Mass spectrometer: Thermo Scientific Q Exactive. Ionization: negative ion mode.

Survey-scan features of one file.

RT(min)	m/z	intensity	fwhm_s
5.69	461.275	3.9e4	3
5.69	221.155	3.7e4	3
5.69	261.134	3.7e4	8
5.69	493.265	3.7e4	5
5.69	297.243	3.7e4	7
5.69	431.229	3.5e4	3
5.69	417.213	3.4e4	5
5.69	158.072	3.3e4	6
5.69	155.072	2.7e5	6
5.69	113.061	2.5e5	6
5.69	97.066	1.9e5	4
5.69	216.028	1.6e5	6
5.69	99.045	1.5e5	5
5.69	363.202	1.5e5	5
5.69	259.119	1.4e5	4
5.69	379.197	1.3e5	3
5.69	215.051	1.3e5	6
5.69	305.160	1.3e5	5
5.69	148.907	1.2e5	3
5.69	317.160	1.0e5	4
5.69	241.108	8.1e4	4
5.69	437.239	8.0e4	5
5.69	421.244	8.0e4	4
5.69	333.155	7.9e4	3
5.69	347.171	6.7e4	3
5.69	112.999	6.3e4	9
5.69	419.229	6.1e4	5
5.69	477.270	5.9e4	4
5.69	433.244	5.8e4	4
5.69	352.213	5.8e4	5
5.69	495.281	5.8e4	3
5.69	331.176	5.8e4	5
5.69	393.213	5.7e4	3
5.69	275.150	5.7e4	4
5.69	183.066	5.5e4	6
5.69	206.966	5.3e4	5
5.69	403.264	5.1e4	5
5.69	377.218	5.1e4	4
5.69	321.192	5.1e4	5
5.69	373.186	5.0e4	2
5.69	144.045	5.0e4	8
5.69	142.051	4.7e4	8
5.69	271.888	4.7e4	7
5.69	108.046	4.6e4	6
5.69	335.171	4.5e4	3
5.69	130.051	4.3e4	6
5.69	357.192	4.2e4	5
5.69	303.145	4.2e4	3
5.69	136.052	4.2e4	6
5.69	201.077	4.1e4	6
5.69	235.979	4.0e4	10
5.69	175.061	3.9e4	5
5.69	345.192	3.9e4	5
5.69	161.082	3.8e4	7
5.69	359.171	3.8e4	3
5.69	329.161	3.7e4	2
5.69	124.007	3.7e4	5
5.69	289.129	3.7e4	7
5.69	111.009	3.7e4	10
5.69	359.207	3.7e4	3
5.69	289.087	3.6e4	4
5.69	319.176	3.6e4	3
5.69	389.218	3.4e4	4
5.69	185.093	3.3e4	6
5.70	108.013	2.3e5	6
5.70	150.002	1.7e5	9
5.70	88.040	1.2e5	8
5.70	204.968	1.2e5	4
5.70	123.057	9.7e4	8
5.70	112.041	7.9e4	8
5.70	239.060	5.5e4	9
5.70	93.035	5.4e4	9
5.70	217.108	5.1e4	5
5.70	203.092	5.0e4	6
5.70	139.076	4.8e4	7
5.70	71.013	4.7e4	5
5.70	273.134	4.7e4	5
5.70	301.166	4.3e4	5
5.70	122.061	4.2e4	6
5.70	151.051	4.2e4	9
5.70	184.098	4.2e4	6
5.70	167.071	3.9e4	7
5.70	118.994	3.8e4	7
5.70	361.223	3.8e4	3
5.70	275.114	3.7e4	2
5.70	195.102	3.7e4	3
5.70	177.092	3.7e4	5
5.70	123.049	3.5e4	6
5.70	164.035	3.5e4	5
5.70	125.061	3.5e4	7
5.71	109.041	1.2e5	9
5.71	311.169	1.1e5	7
5.71	181.917	8.5e4	7
5.71	137.025	8.1e4	9
5.71	137.036	7.6e4	9
5.71	82.041	7.5e4	8
5.71	96.970	7.4e4	7
5.71	116.035	5.8e4	6
5.71	248.848	4.4e4	6
5.71	124.052	4.3e4	9
